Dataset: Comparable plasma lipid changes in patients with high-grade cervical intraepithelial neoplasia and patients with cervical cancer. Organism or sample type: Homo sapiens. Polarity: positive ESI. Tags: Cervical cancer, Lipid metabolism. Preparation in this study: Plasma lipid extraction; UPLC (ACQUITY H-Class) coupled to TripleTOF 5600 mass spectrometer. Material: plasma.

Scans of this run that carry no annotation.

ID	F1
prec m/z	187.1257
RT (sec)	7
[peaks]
60.080 | 3
88.023 | 10
127.076 | 7
128.959 | 7
145.096 | 13
145.921 | 7
169.963 | 7
187.125 | 100
187.129 | 57
END

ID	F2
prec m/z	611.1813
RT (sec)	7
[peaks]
315.300 | 4
355.074 | 4
444.996 | 4
462.952 | 4
486.971 | 4
489.043 | 4
505.133 | 4
505.915 | 4
506.837 | 4
509.005 | 4
514.855 | 4
526.212 | 4
527.311 | 4
611.182 | 69
611.189 | 100
END

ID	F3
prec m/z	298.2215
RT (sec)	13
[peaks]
59.062 | 49
164.149 | 49
248.244 | 100
256.956 | 76
256.961 | 100
256.972 | 100
266.250 | 76
266.257 | 100
266.275 | 24
END

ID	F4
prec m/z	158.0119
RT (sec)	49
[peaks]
54.991 | 3
57.935 | 3
97.990 | 7
97.997 | 3
98.975 | 100
98.978 | 56
140.000 | 8
158.011 | 92
158.015 | 97
END

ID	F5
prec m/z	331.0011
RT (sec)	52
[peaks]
98.984 | 27
176.984 | 36
225.055 | 27
252.995 | 36
253.001 | 54
269.040 | 27
287.046 | 36
287.053 | 81
287.058 | 54
330.998 | 63
331.005 | 100
END

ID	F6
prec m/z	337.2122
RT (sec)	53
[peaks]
58.901 | 5
59.060 | 35
59.069 | 30
337.214 | 100
END

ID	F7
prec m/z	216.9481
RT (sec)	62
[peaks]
98.974 | 35
98.981 | 18
111.115 | 11
129.131 | 11
157.023 | 11
158.006 | 41
158.011 | 100
158.015 | 71
216.948 | 18
END

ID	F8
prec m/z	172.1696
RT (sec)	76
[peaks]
57.040 | 5
57.072 | 5
57.082 | 5
88.039 | 5
113.066 | 5
113.076 | 5
114.029 | 5
116.049 | 5
127.085 | 5
129.058 | 5
130.055 | 5
130.084 | 9
172.166 | 100
END

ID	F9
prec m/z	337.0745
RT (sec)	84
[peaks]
59.061 | 80
59.065 | 60
59.069 | 40
59.075 | 13
155.115 | 7
158.119 | 7
279.097 | 13
337.071 | 100
337.076 | 93
END

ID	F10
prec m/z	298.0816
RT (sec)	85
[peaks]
186.156 | 24
197.086 | 38
248.246 | 38
256.956 | 62
256.963 | 100
266.256 | 100
282.041 | 38
282.048 | 62
282.057 | 50
END

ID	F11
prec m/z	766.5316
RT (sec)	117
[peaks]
244.087 | 4
723.173 | 9
766.526 | 82
766.542 | 100
END

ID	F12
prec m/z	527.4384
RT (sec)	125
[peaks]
386.257 | 20
386.262 | 30
386.276 | 40
510.409 | 20
527.434 | 100
527.441 | 90
END

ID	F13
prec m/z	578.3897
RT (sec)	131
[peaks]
184.070 | 9
520.300 | 9
520.310 | 14
520.316 | 14
520.336 | 67
520.345 | 100
520.352 | 43
520.365 | 24
578.388 | 48
578.394 | 52
END

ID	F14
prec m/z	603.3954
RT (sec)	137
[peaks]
544.327 | 17
545.323 | 29
545.333 | 58
545.342 | 100
545.352 | 67
545.365 | 25
603.399 | 54
END

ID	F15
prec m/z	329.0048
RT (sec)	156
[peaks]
98.984 | 10
98.988 | 13
174.986 | 10
174.990 | 30
176.984 | 13
176.992 | 17
250.998 | 20
251.005 | 13
252.983 | 13
252.990 | 23
252.997 | 23
253.001 | 20
283.248 | 7
329.003 | 100
END

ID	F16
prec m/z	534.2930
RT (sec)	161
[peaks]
88.113 | 4
447.291 | 4
449.169 | 4
451.253 | 4
459.238 | 4
474.253 | 4
474.819 | 4
474.868 | 4
475.207 | 9
475.220 | 14
475.297 | 4
478.243 | 4
493.308 | 4
534.294 | 68
534.300 | 100
END

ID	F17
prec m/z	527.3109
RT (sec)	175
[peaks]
184.077 | 10
510.284 | 15
510.310 | 25
510.320 | 40
510.332 | 25
527.305 | 80
527.318 | 100
END

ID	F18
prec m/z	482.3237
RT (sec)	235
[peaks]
283.182 | 18
341.305 | 46
341.310 | 63
465.363 | 28
465.369 | 28
465.381 | 28
482.324 | 100
END

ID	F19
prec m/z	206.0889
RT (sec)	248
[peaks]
57.079 | 5
146.911 | 11
146.916 | 22
149.016 | 17
149.023 | 55
149.030 | 17
150.025 | 100
150.032 | 45
206.093 | 28
END

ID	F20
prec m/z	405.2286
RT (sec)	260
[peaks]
323.224 | 28
323.229 | 25
323.234 | 25
364.240 | 11
364.257 | 11
364.265 | 9
369.428 | 6
388.181 | 9
405.230 | 100
END

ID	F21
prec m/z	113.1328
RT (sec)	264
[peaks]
57.069 | 50
58.067 | 50
69.037 | 100
72.051 | 50
81.890 | 50
84.962 | 50
84.999 | 50
85.027 | 50
85.074 | 50
END

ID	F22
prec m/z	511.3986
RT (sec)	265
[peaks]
171.107 | 7
345.142 | 7
453.220 | 7
453.337 | 7
465.231 | 7
467.871 | 7
476.230 | 7
481.709 | 7
494.177 | 7
511.395 | 80
511.405 | 100
END

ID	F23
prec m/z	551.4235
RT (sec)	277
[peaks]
173.128 | 9
201.160 | 9
429.316 | 9
459.381 | 9
533.426 | 9
541.911 | 4
542.905 | 4
543.366 | 4
544.361 | 4
544.657 | 4
551.418 | 100
551.428 | 83
END

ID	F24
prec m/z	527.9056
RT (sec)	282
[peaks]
89.057 | 8
393.247 | 8
510.872 | 8
519.366 | 12
519.376 | 16
519.385 | 25
519.392 | 20
519.398 | 20
519.878 | 8
527.901 | 100
527.908 | 100
END

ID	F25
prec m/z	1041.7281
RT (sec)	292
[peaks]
793.718 | 5
859.774 | 5
877.978 | 5
928.508 | 5
936.049 | 5
949.214 | 5
950.085 | 5
951.566 | 5
951.867 | 5
959.274 | 5
970.237 | 5
979.864 | 5
1041.720 | 100
1041.738 | 84
END

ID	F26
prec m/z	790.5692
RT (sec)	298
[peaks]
184.074 | 4
728.693 | 7
787.506 | 8
790.558 | 100
790.570 | 74
END

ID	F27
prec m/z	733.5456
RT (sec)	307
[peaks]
343.134 | 5
648.739 | 5
667.350 | 5
671.199 | 5
671.778 | 5
671.825 | 5
673.012 | 5
673.393 | 5
674.116 | 5
733.540 | 100
733.548 | 37
733.556 | 42
END

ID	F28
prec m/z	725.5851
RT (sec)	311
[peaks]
725.253 | 8
725.355 | 8
725.424 | 8
725.500 | 13
725.515 | 22
725.527 | 22
725.538 | 44
725.549 | 30
725.561 | 30
725.569 | 70
725.576 | 44
725.584 | 61
725.591 | 100
725.599 | 57
725.607 | 47
725.618 | 26
726.018 | 17
726.041 | 17
END

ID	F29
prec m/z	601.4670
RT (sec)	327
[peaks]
208.136 | 6
601.468 | 100
END

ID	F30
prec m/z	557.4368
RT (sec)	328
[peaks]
59.061 | 4
548.893 | 13
549.416 | 8
557.433 | 100
557.443 | 73
END

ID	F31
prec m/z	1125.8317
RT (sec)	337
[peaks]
1116.640 | 5
1122.327 | 5
1125.833 | 100
END

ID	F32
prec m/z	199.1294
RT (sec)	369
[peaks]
67.063 | 5
98.957 | 9
98.974 | 9
98.982 | 19
111.118 | 19
157.066 | 9
157.098 | 9
157.970 | 14
158.008 | 24
158.011 | 100
158.015 | 43
171.118 | 9
199.128 | 14
END

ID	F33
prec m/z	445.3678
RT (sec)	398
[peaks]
59.060 | 13
139.077 | 13
185.115 | 13
428.374 | 16
428.380 | 24
428.386 | 22
428.392 | 24
445.366 | 100
445.372 | 83
END

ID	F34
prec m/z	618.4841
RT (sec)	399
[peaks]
228.267 | 5
392.794 | 5
453.203 | 5
512.957 | 5
516.836 | 5
530.857 | 5
556.949 | 5
558.164 | 5
558.304 | 5
558.882 | 5
574.254 | 5
574.853 | 5
618.480 | 67
618.490 | 100
END

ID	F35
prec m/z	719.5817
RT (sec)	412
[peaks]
184.069 | 6
615.932 | 6
618.776 | 6
629.280 | 6
656.530 | 6
657.214 | 6
657.783 | 6
657.892 | 6
657.982 | 6
659.789 | 6
660.003 | 6
719.584 | 100
END

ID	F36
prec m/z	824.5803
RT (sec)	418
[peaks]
596.876 | 3
605.391 | 3
806.540 | 7
806.560 | 18
824.571 | 100
824.592 | 68
END

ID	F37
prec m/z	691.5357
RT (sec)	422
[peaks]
184.061 | 7
413.263 | 13
586.056 | 7
597.636 | 7
600.957 | 7
691.539 | 100
END

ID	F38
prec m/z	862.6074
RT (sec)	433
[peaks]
804.518 | 16
804.530 | 21
804.538 | 47
804.554 | 36
804.574 | 21
862.601 | 100
862.614 | 53
END

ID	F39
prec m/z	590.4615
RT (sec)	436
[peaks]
59.062 | 10
59.067 | 10
59.080 | 5
173.079 | 5
402.905 | 5
422.920 | 10
442.835 | 5
502.951 | 5
504.810 | 5
505.423 | 5
528.730 | 5
528.889 | 5
590.463 | 100
END

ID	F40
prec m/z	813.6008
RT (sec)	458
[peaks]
672.507 | 11
755.504 | 18
755.531 | 59
755.538 | 41
755.546 | 71
755.558 | 64
755.570 | 29
813.597 | 100
813.609 | 59
END
